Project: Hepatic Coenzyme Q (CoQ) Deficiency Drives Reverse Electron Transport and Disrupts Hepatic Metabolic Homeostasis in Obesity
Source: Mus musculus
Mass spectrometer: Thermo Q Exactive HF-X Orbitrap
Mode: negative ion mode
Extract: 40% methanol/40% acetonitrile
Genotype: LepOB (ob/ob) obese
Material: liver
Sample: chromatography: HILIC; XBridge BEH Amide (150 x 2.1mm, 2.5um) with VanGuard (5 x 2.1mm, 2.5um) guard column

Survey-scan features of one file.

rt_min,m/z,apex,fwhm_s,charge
5.83,144.975,3.0e4,10,-
5.83,140.956,2.6e4,16,-
5.85,103.957,1.5e5,12,-
5.85,165.041,8.1e4,4,-
5.85,83.025,8.1e4,79,-
5.87,156.024,2.1e5,6,-
5.87,140.029,1.9e5,6,-
5.87,243.092,1.3e5,8,-
5.87,124.010,1.2e5,8,-
5.87,184.019,1.0e5,6,-
5.87,294.960,8.1e4,10,-
5.87,494.960,4.8e4,13,-
5.87,140.005,3.1e4,9,-
5.87,394.936,2.3e4,10,-
5.89,392.938,1.2e5,11,-
5.89,294.903,8.9e4,13,-
5.89,516.951,5.9e4,9,-
5.89,341.069,5.4e4,6,-
5.89,826.858,5.0e4,5,-
5.89,768.817,4.9e4,6,-
5.89,468.923,3.8e4,11,-
5.89,281.996,3.1e4,6,-
5.89,157.262,2.9e4,6,-
5.89,492.912,2.6e4,8,-
5.89,160.968,2.6e4,9,-
5.89,192.957,2.1e4,10,-
5.91,686.812,2.1e5,5,-
5.91,452.901,2.0e5,5,-
5.91,550.879,1.9e5,5,-
5.91,842.833,1.8e5,5,-
5.91,142.975,1.7e5,8,-
5.91,608.911,1.6e5,5,-
5.91,784.790,1.4e5,5,-
5.91,648.856,1.4e5,5,-
5.91,454.918,1.3e5,5,-
5.91,356.941,1.3e5,5,-
5.91,312.933,1.2e5,8,-
5.91,588.834,1.2e5,5,-
5.91,688.810,1.2e5,5,-
5.91,171.007,1.1e5,5,-
5.91,552.894,1.1e5,5,-
5.91,728.880,1.1e5,5,-
5.91,508.886,9.8e4,6,-
5.91,604.865,9.7e4,5,-
5.91,392.880,9.4e4,8,-
5.91,882.768,8.9e4,5,-
5.91,786.789,7.8e4,5,-
5.91,212.957,7.0e4,8,-
5.91,552.876,6.9e4,5,-
5.91,490.857,6.4e4,8,-
5.91,730.878,5.9e4,5,-
5.91,590.832,5.6e4,5,-
5.91,354.924,5.4e4,6,-
5.91,706.889,4.9e4,5,-
5.91,884.767,4.6e4,5,-
5.91,97.977,3.9e4,6,-
5.91,572.861,3.8e4,9,-
5.91,159.025,3.2e4,6,-
5.91,200.033,3.0e4,7,-
5.91,592.937,3.0e4,10,-
5.91,156.721,2.9e4,6,-
5.91,388.912,2.8e4,8,-
5.91,394.878,2.7e4,7,-
5.91,332.953,1.7e4,9,-
5.93,137.996,1.2e5,9,-
5.93,202.939,9.0e4,4,-
5.93,490.914,7.6e4,8,-
5.93,670.837,7.2e4,8,-
5.93,187.002,4.0e4,9,-
5.95,320.997,1.7e5,13,-
5.95,158.970,1.4e5,13,-
5.95,418.974,1.4e5,10,-
5.95,114.980,1.1e5,13,-
5.95,265.075,7.0e4,9,-
5.95,138.965,6.5e4,6,-
5.95,417.322,5.1e4,10,-
5.95,92.977,5.1e4,5,-
5.95,614.929,4.4e4,8,-
5.95,267.091,4.0e4,10,-
5.95,370.947,3.9e4,13,-
5.95,196.983,2.5e4,18,-
5.95,94.975,1.9e4,10,-
5.97,102.056,6.8e4,8,-
5.97,376.906,4.0e4,8,-
5.97,162.104,3.3e4,5,-
5.97,474.883,3.1e4,10,-
5.97,123.020,2.1e4,5,-
5.97,181.960,2.1e4,7,-
5.97,148.907,1.6e4,11,-
5.99,116.929,8.9e4,4,-
5.99,98.907,6.1e4,4,-
5.99,196.025,4.1e4,5,-
5.99,100.905,2.5e4,4,-
5.99,472.969,1.7e4,9,-
5.99,132.067,1.7e4,5,-
6.02,125.899,1.6e5,21,-
6.02,127.897,9.7e4,43,-
6.02,396.983,8.0e4,21,1
6.02,160.949,7.3e4,8,-
6.02,174.954,6.5e4,5,-
6.02,278.929,5.4e4,9,-
6.02,147.030,4.6e4,5,-
6.02,360.932,3.9e4,8,-
6.02,376.964,3.6e4,8,-
6.02,272.970,3.3e4,13,-
6.02,88.040,3.3e4,8,-
6.02,116.960,3.3e4,9,-
6.02,442.935,2.4e4,9,-
6.02,452.950,2.3e4,9,-
6.02,334.896,2.1e4,7,-
6.02,458.909,1.9e4,7,-
6.04,236.919,3.1e4,9,-
6.04,278.987,2.9e4,18,-
6.04,318.922,2.9e4,9,-
6.04,302.890,2.8e4,8,-
6.04,436.976,2.8e4,15,-
6.04,436.918,1.9e4,7,-
6.04,116.900,1.7e4,16,-
6.04,518.921,1.6e4,7,-
6.06,95.980,4.1e4,16,-
6.06,127.051,3.4e4,5,-
6.06,187.098,2.2e4,8,-
6.06,175.996,1.8e4,18,-
6.06,384.893,1.7e4,9,-
6.09,225.796,1.3e5,16,-
6.09,76.970,1.1e5,11,-
6.09,262.955,6.6e4,16,-
6.09,82.030,6.1e4,18,-
6.09,176.817,4.7e4,16,-
6.09,354.973,4.2e4,15,-
6.09,478.986,3.7e4,11,-
6.09,344.958,3.3e4,16,-
6.09,144.067,2.8e4,11,-
6.09,229.181,2.7e4,18,-
6.09,180.942,2.6e4,8,-
6.09,426.961,1.8e4,12,-
6.09,368.920,1.7e4,12,-
6.09,378.934,1.6e4,12,-
6.11,124.007,1.1e5,21,-
6.11,220.945,4.5e4,15,-
6.11,302.948,2.9e4,15,-
6.11,204.913,2.4e4,15,-
6.11,420.945,2.0e4,13,-
6.11,502.947,1.7e4,13,-
6.13,338.941,2.2e4,15,-
6.15,148.005,1.7e4,5,-
6.15,159.066,1.6e4,10,-
6.17,190.016,1.0e5,8,-
6.17,128.035,2.3e4,15,-
6.17,266.002,2.0e4,5,-
6.19,131.035,1.1e5,15,-
6.19,132.982,7.5e4,15,-
6.19,145.051,3.5e4,15,-
6.19,286.916,2.7e4,13,-
6.19,332.982,2.5e4,13,-
6.19,217.061,2.4e4,28,-
6.19,254.961,2.2e4,10,-
6.19,280.957,1.9e4,10,-
6.19,414.985,1.9e4,10,-
6.19,110.008,1.8e4,7,-
6.19,202.988,1.6e4,18,-
6.22,130.062,1.4e5,5,-
6.22,236.759,1.0e5,13,-
6.22,143.916,9.5e4,13,-
6.22,129.019,9.4e4,18,-
6.22,212.065,7.9e4,6,-
6.22,236.953,4.6e4,15,-
6.22,236.916,4.5e4,6,-
6.22,99.926,3.6e4,13,-
6.22,180.813,2.6e4,16,-
6.22,165.019,2.4e4,12,-
6.22,362.960,2.4e4,8,-
6.22,238.757,2.2e4,13,-
6.24,178.945,2.0e5,9,-
6.24,204.971,9.1e4,13,-
6.24,322.967,4.6e4,12,-
6.24,100.969,3.6e4,6,-
6.24,162.960,2.4e4,12,-
6.24,100.968,2.4e4,6,-
6.24,203.023,2.2e4,18,-
6.24,346.929,1.9e4,6,-
6.24,192.912,1.7e4,15,-
6.24,228.932,1.6e4,8,-
6.26,232.925,1.1e5,13,-
6.26,142.996,1.0e5,44,-
6.26,232.979,8.0e4,46,-
6.26,78.966,7.6e4,9,-
6.26,270.942,4.5e4,9,-
6.28,105.955,1.2e5,9,-
6.28,92.977,1.1e5,4,-
6.28,421.002,6.8e4,35,-
6.28,568.977,5.4e4,8,-
6.28,614.986,5.2e4,6,-
6.28,204.968,5.1e4,10,-
6.28,129.056,4.5e4,112,-
6.28,216.945,2.8e4,45,-
6.30,656.997,2.1e5,5,-
6.30,492.990,1.9e5,6,-
6.30,138.965,1.8e5,6,-
6.30,509.021,1.7e5,6,-
